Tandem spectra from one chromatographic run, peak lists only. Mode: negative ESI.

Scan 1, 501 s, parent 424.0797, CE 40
228.2043:3 227.2014:100 214.0480:2 78.9577:3

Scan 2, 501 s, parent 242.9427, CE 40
222.9999:3 218.0042:11 217.9772:7 202.9923:3 174.9551:100 160.9755:3 146.9600:76 118.9650:14 59.0126:72

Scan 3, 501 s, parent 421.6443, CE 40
351.0759:3 254.2214:8 253.2168:100 225.1854:37 218.8334:4 218.7919:10 196.2175:2 167.0112:6 152.9946:23 110.9841:4 96.9690:3 78.9577:26 64.9450:3

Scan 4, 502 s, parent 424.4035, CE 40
228.2048:4 227.2014:100 78.9578:3

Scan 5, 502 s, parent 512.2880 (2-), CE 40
880.9920:4 863.4529:4 760.3064:4 757.3437:6 512.2878:57 303.4565:4 268.2360:7 267.2328:100 227.2022:5 218.0522:38 199.9896:4 152.9944:43 104.6017:3 93.3092:3 78.9579:22 76.8508:4

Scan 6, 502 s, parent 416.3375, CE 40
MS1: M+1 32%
376.9829:17 248.7761:14 218.2001:45 218.1744:100 53.9416:12

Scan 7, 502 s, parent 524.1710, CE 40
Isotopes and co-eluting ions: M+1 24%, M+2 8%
524.1727:52 506.1609:2 488.1521:8 480.1868:3 464.1253:5 424.2467:6 381.2064:4 277.9518:5 236.9254:3 235.9185:4 227.2010:100 227.1757:4 217.9107:28 196.8946:18 180.8988:6 179.8915:12 178.8835:9 152.9947:44 150.9795:3 141.9586:8 116.9269:3 115.9199:5 114.9484:4 99.9245:8 96.9682:5 78.9578:63

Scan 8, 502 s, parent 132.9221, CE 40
132.9222:11 117.9172:6 116.9195:11 115.9195:100 100.9323:5

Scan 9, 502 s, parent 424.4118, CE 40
228.2046:5 227.2014:100 78.9578:4

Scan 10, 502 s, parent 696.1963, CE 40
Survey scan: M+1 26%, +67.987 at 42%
492.2324:36 424.2476:27 424.0663:3 229.0199:3 228.2047:5 227.2011:100 225.0024:3 218.8235:3 218.8006:10 218.7795:9 218.7575:5 196.0370:6 152.9944:4 112.9842:29 78.9578:6

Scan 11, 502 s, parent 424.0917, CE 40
228.2055:2 227.2014:100 218.1903:2 214.0482:2 78.9578:4

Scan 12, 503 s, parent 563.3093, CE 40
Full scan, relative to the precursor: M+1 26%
563.3094:54 546.2817:6 309.0839:2 307.9980:5 254.2182:2 253.2168:100 227.2001:4 218.8058:9 152.9946:66 116.9267:2 112.9837:3 96.9680:3 78.9578:27

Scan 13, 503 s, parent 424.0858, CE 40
227.2013:100 196.0369:2 140.0105:2 78.9577:5

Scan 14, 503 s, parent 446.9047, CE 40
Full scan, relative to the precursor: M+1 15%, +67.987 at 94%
310.9292:5 242.9424:44 196.0362:6 179.0706:4 174.9551:100 146.9599:43 118.9650:5 78.9580:9 69.0317:4

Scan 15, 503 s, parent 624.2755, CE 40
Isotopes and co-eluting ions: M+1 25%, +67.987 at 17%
556.2914:19 518.2492:46 500.2387:20 458.2307:9 227.2010:67 221.7767:9 218.0645:100 216.9440:10 208.0371:11 196.0649:8 196.0374:16 192.9882:26 152.9946:90 78.9578:91

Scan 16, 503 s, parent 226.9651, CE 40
218.2022:45 206.9857:7 178.9917:6 162.9980:11 159.9789:6 158.9774:100 142.9915:13 131.9836:7 130.9823:74 114.9872:18 102.9877:12 92.9945:6 86.9924:12 70.9980:5

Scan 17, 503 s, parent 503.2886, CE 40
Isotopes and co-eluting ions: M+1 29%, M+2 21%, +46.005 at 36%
503.2900:27 436.2467:7 435.2546:5 267.2321:15 253.2169:100 239.2008:8 227.2020:5 217.7486:22 189.9333:2 152.9952:3 78.9576:10 76.9987:2

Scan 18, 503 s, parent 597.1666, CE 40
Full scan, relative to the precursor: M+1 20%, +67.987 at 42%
461.1929:32 393.2053:59 381.2088:10 227.2021:19 225.1855:100 217.7706:75 167.0102:11 166.9963:6 152.9950:65 145.8206:6 115.9722:5 112.9844:16 110.9842:7 104.0214:5 92.0300:6 78.9579:45

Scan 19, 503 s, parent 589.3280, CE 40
543.3234:7 427.2531:4 425.2502:6 316.9474:23 306.9089:3 276.0250:3 253.2174:7 248.9599:54 229.2072:4 228.2049:10 227.2013:35 224.8235:5 217.7659:18 180.9729:18 169.8977:3 152.9947:19 112.9843:100 86.8624:3 78.9577:18 52.0109:3

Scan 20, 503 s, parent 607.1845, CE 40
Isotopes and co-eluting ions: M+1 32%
491.2115:7 352.9905:3 351.9884:69 326.0089:18 309.0039:3 307.9989:96 290.9969:3 277.9877:4 265.9516:3 264.9787:4 256.9145:3 250.9651:7 249.9571:7 242.9357:3 233.9616:27 231.9465:3 227.2013:6 220.9531:3 217.9301:21 208.9297:16 194.9143:11 168.8982:4 163.0156:4 152.9947:7 152.9037:7 136.9087:3 130.9430:2 78.9578:100

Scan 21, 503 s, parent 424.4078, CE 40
228.2048:4 227.2014:100 196.0371:4 140.0106:3 78.9578:7

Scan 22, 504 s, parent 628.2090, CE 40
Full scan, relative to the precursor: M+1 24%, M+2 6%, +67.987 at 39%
492.3071:2 492.2326:21 424.2466:52 228.2045:4 227.2010:100 218.8041:4 218.7822:5 218.7619:2 196.0367:10 152.9949:3 140.0107:3 112.9844:13 78.9578:11

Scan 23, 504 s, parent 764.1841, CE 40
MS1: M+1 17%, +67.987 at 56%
560.2169:7 492.2340:40 424.2472:32 326.0714:6 227.2010:100 217.8288:67 217.8032:12 196.0370:12 137.9145:6 112.9843:52 80.0535:5 79.9382:6 78.9576:12

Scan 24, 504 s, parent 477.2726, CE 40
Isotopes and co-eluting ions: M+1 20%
477.2733:46 309.2812:10 249.0639:7 228.2052:2 227.2011:100 152.9948:7 78.9579:15

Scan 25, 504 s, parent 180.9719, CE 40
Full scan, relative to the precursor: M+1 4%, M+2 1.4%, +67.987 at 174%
112.9844:100 86.9852:3 68.9944:6

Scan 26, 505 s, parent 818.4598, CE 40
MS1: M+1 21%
457.0445:9 424.2438:67 393.2057:29 238.8111:8 235.1260:8 227.2008:100 225.1855:42 78.9578:16 70.0091:8

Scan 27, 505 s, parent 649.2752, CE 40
649.2817:24 421.2374:15 267.2333:7 217.9617:9 217.9350:57 171.0054:25 152.9950:64 96.9768:6 96.9690:8 78.9577:100

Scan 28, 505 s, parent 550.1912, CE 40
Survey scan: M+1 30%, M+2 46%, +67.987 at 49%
482.2052:47 424.2497:18 378.7877:7 362.3571:7 253.2184:17 227.2012:100 152.9948:63 120.9929:6 78.9578:42

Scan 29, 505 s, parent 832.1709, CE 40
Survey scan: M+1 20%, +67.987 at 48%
492.2361:39 450.0765:11 424.2486:35 422.0644:10 248.9605:24 227.2011:100 182.9789:10 180.9720:11 140.0105:10 112.9841:77

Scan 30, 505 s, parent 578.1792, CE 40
497.7487:3 381.2049:10 324.0842:6 279.9669:4 254.2200:3 253.2165:8 227.2015:9 224.8214:3 217.8568:3 217.8147:10 217.7772:5 152.9947:100 150.9785:3 130.9429:45 115.9195:51 100.9320:16 96.9685:4 78.9577:42 64.9194:2

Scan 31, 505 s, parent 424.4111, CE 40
228.2044:5 227.2015:100 196.0373:8 140.0105:4 78.9578:11

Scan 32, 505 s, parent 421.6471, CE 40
254.2205:10 253.2170:100 227.1985:3 225.1852:32 219.0628:24 185.0210:3 152.9945:27 140.9360:3 128.9962:3 110.9845:6 96.9683:3 83.0478:3 78.9576:31

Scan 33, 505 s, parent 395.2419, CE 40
395.2461:55 374.9864:5 334.9929:5 314.9857:4 285.8999:4 277.1808:10 228.2031:4 227.1985:100 226.1888:45 225.1852:67 196.2501:4 190.9279:7 177.0766:6 169.0147:6 167.0108:10 146.9375:4 135.0650:11 110.9842:9 107.0831:3 102.9476:4 87.0437:5 78.9579:20 59.0126:66

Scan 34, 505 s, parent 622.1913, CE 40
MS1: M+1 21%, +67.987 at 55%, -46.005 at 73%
576.1901:20 508.1991:100 365.9920:14 357.1557:18 347.1324:29 227.2027:14 223.9620:14 217.8395:71 217.8124:94 196.0372:65 164.9259:56 152.9949:30 146.9601:22 78.9578:79

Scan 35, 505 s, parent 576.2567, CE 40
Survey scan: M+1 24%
576.2545:34 558.2468:5 531.1590:5 530.3066:4 508.1985:51 424.2490:8 357.1596:14 347.1318:15 325.9967:17 253.2178:14 246.9358:5 236.9478:9 227.2012:49 217.7834:57 196.0375:44 164.9256:27 152.9948:71 140.0107:9 129.0178:7 128.9487:8 122.0003:5 113.9251:7 78.9578:100

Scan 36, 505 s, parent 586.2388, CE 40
518.2462:4 450.2622:7 424.2465:40 268.0591:4 253.2169:15 228.2043:3 227.2011:100 218.1712:8 214.0469:2 196.0370:13 152.9948:18 140.0102:5 78.9578:22

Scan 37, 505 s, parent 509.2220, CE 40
509.2186:42 424.2469:48 418.9576:7 408.9922:7 304.9117:10 253.2162:6 227.2008:100 224.8126:9 218.2036:7 218.1640:26 218.1257:10 196.0375:14 174.9548:8 164.9259:9 152.9948:19 146.9597:7 78.9577:58 61.9871:44

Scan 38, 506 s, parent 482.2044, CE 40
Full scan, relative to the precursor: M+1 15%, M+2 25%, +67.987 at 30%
482.1998:28 425.2509:4 424.2466:42 381.2025:8 228.2046:6 227.2011:100 220.9215:7 196.0366:9 152.9948:29 140.0105:4 78.9578:28

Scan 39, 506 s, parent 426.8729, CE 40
230.2099:6 229.2073:100 228.2046:72 227.2012:75 218.8106:4 198.0417:7 197.0407:5 196.0370:8 142.0149:2 140.0107:7 80.9620:5 78.9578:26

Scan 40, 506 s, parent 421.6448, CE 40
254.2201:8 253.2169:100 227.1999:5 225.1853:33 173.0248:3 167.0105:4 152.9945:24 110.9840:5 96.9680:4 78.9578:30

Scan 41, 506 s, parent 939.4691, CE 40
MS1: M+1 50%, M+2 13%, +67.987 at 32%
871.4832:8 492.2341:9 425.2520:2 424.2466:57 228.2046:3 227.2011:100 219.0777:2 219.0502:3 196.0372:9 140.0105:5 78.9578:16

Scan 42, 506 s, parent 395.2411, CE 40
395.2453:44 374.9913:5 314.9879:6 298.1985:4 282.7489:4 277.1822:12 250.9921:7 227.1996:100 226.1888:34 225.1853:46 219.0739:13 219.0349:12 219.0042:5 218.8470:5 218.8196:4 218.8118:4 218.7903:17 218.7682:14 191.8717:4 167.0101:9 160.8361:4 135.0650:13 110.9841:10 102.9478:6 78.9579:12 59.0126:57

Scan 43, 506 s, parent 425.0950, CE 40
228.2047:100 227.2013:93 214.0479:2 197.0407:3 196.0372:12 152.9948:2 140.0106:9 78.9578:31

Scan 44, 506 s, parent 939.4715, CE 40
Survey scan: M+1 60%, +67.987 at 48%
871.4872:7 492.2343:9 425.2521:3 424.2469:57 228.2051:3 227.2013:100 196.0372:10 140.0107:4 78.9579:15

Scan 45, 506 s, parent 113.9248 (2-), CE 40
223.9088:1 218.8161:1 218.7956:3 218.7752:3 218.7538:1 113.9250:100 99.9246:1 97.9300:21 72.0078:1 68.9947:1 52.6894:1

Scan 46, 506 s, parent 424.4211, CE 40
228.2047:6 227.2015:100 196.0372:8 140.0106:4 78.9578:14

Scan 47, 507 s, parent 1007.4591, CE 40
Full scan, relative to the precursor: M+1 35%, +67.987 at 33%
871.4836:7 492.2336:21 446.2332:3 425.2515:3 424.2467:56 424.1801:3 253.2168:2 228.2042:4 227.2011:100 214.0479:2 196.0368:11 152.9947:4 140.0106:5 78.9577:16

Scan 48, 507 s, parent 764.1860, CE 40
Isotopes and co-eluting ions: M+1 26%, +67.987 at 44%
492.2334:37 491.1446:12 424.2490:29 227.2009:100 196.0374:23 124.0738:10 112.9841:41 78.9581:18

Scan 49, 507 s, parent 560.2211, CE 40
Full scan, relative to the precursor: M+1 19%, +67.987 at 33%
492.2342:20 424.2470:61 228.2046:8 227.2013:100 221.2515:2 196.0373:10 152.9949:6 140.0102:4 112.9846:4 78.9579:17

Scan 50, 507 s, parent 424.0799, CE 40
228.2051:3 227.2016:100 196.0374:8 140.0107:4 78.9578:11

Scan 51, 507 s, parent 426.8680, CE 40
230.2096:6 229.2074:100 228.2046:69 227.2013:79 217.9300:6 198.0420:7 197.0406:5 196.0370:9 142.0143:2 140.0107:6 80.9621:6 78.9578:26

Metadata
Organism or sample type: Edwardsiella tarda
Mass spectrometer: Agilent 6470A
Time: 5 h
Material: Bacterial cells
Strain: ATCC 15947
Medium: M9 minimal medium
Treatment: control (no arginine)
Sample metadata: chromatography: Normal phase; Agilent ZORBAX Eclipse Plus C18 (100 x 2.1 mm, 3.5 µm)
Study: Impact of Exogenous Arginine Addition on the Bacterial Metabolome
